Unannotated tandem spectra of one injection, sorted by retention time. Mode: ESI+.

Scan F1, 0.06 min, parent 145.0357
m/z 122.020  100, 121.966  22, 84.960  21, 97.008  5, 118.968  3, 102.970  3, 104.009  3, 62.929  2.

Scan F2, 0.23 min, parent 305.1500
m/z 169.986  100, 122.925  20, 142.948  12, 237.070  10, 191.077  6, 286.991  6, 106.951  5, 124.938  4, 237.974  4, 184.959  3, 226.971  2, 236.904  2.

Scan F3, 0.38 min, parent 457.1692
m/z 184.091  100, 310.116  40, 326.111  25, 185.098  20, 398.096  5, 457.170  5, 58.066  4, 251.042  3, 199.114  2, 327.114  2, 339.020  2, 311.119  2, 354.108  2.

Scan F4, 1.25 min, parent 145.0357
m/z 122.020  100, 121.966  22, 84.960  17, 118.065  14, 97.008  4, 104.009  4, 62.930  4, 98.060  3, 118.968  3.

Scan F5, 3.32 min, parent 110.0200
m/z 87.004  100, 88.004  43, 97.010  21, 77.999  18, 67.055  9, 96.009  8, 69.934  5, 81.070  5, 100.025  3.

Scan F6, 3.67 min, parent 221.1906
m/z 221.191  100, 84.960  11, 90.977  3, 171.014  3.

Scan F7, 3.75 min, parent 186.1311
m/z 163.115  100, 79.021  47, 61.011  43, 93.037  43, 75.026  29, 145.105  27, 95.016  24, 107.052  14, 77.006  12, 62.990  10, 164.117  8, 81.001  6, 127.094  5, 121.068  5, 83.086  4, 181.125  4, 163.941  4, 74.097  3, 88.022  3, 123.946  3, 186.132  3, 84.960  3.

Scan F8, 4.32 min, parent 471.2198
m/z 471.222  100, 227.090  31, 267.121  25, 111.044  11, 58.961  9, 164.933  7, 270.106  6, 101.060  6, 52.987  5.

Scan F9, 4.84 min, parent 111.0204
m/z 88.004  100, 97.010  41, 87.004  29, 89.002  28, 70.942  17, 98.007  11, 70.958  9, 69.934  6, 88.953  6, 77.999  4, 78.999  4, 88.969  3, 96.010  2.

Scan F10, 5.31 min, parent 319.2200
m/z 319.224  100, 301.218  4, 276.786  4, 294.095  3, 83.974  3.

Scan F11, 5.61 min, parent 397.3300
m/z 379.314  100, 397.326  37, 380.316  16, 119.086  13, 379.361  5, 100.112  3, 379.229  3, 108.924  2, 74.962  2.

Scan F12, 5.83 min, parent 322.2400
m/z 322.243  100, 289.179  17, 91.055  17, 123.080  16, 299.062  14, 163.075  13, 107.086  13, 93.070  12, 202.113  12, 177.093  12, 263.165  12, 252.871  11.

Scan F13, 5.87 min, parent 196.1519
m/z 91.058  100, 173.136  50, 113.964  30, 81.070  17, 107.052  16, 105.073  15, 131.975  14, 73.047  11, 61.011  10, 93.037  8, 79.021  7, 145.105  6, 72.938  5, 62.990  5, 174.139  5, 89.042  5, 196.152  4, 151.149  3, 75.027  3, 117.073  3, 92.057  3, 77.006  3.

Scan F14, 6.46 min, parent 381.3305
m/z 381.331  100, 145.043  22, 129.048  16, 324.122  3, 64.886  2.

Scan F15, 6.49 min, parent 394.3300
m/z 394.332  100, 83.086  2, 233.059  2, 242.861  2, 117.933  2.

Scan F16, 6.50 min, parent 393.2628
m/z 393.262  100, 280.295  9, 317.734  8, 184.074  8, 237.757  8, 57.070  7, 196.779  6, 75.945  6.

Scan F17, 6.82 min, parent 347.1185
m/z 291.068  100, 309.078  40, 306.091  39, 324.102  39, 189.127  11, 247.078  10, 292.070  8, 325.106  4, 310.081  4, 307.095  4, 265.090  4, 332.094  2.

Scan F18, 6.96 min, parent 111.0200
m/z 88.004  100, 87.004  59, 97.010  40, 89.002  27, 70.942  13, 77.999  11, 98.007  11, 88.953  5, 70.958  4, 96.009  4, 78.999  4, 69.934  2.

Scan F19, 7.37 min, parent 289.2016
m/z 171.014  100, 153.004  23, 155.019  18, 239.113  18, 223.119  6, 172.014  6, 221.103  4, 137.009  4.

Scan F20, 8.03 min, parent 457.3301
m/z 457.337  100, 171.015  20, 57.071  5, 110.939  4.

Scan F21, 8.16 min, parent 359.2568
m/z 359.257  100, 184.076  6.

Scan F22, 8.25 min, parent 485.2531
m/z 485.252  100, 142.939  20, 171.015  6, 95.086  3, 63.975  2.

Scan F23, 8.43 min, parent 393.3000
m/z 393.297  100, 329.177  13, 109.101  9, 184.074  8, 110.002  7.

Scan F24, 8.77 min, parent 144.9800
m/z 121.966  100, 62.930  16, 103.956  13, 144.982  3.

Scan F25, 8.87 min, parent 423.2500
m/z 359.210  100, 189.006  62, 174.990  55, 377.220  50, 341.199  49, 173.011  42, 177.006  36, 203.021  25, 187.027  24, 116.972  23, 158.995  22, 181.052  18, 191.021  17, 145.016  17, 131.000  16, 116.985  15, 185.011  15, 333.132  14, 195.067  14, 199.027  13, 395.229  13, 360.213  11.

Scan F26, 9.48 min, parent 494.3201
m/z 365.168  100, 253.043  70, 309.105  64, 421.231  34, 57.071  24, 366.172  16, 310.109  10, 477.293  9, 365.122  4, 254.046  3, 422.235  3, 448.994  2, 147.118  2.

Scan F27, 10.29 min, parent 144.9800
m/z 121.966  100, 62.930  18, 103.956  17, 144.983  4, 118.968  4.

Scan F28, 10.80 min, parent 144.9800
m/z 121.966  100, 62.930  15, 103.956  11, 144.983  4.

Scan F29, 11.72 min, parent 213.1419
m/z 213.142  100, 145.043  37, 129.048  27, 195.132  23, 197.111  5, 179.102  4, 108.936  3.

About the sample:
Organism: Mus musculus
Mass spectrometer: Q Exactive
Material: vagina
Sex: female
Extract: methanol-water (1:1)
Method: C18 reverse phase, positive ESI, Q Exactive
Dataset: ABX 3D Mouse Plates 17-21
MassIVE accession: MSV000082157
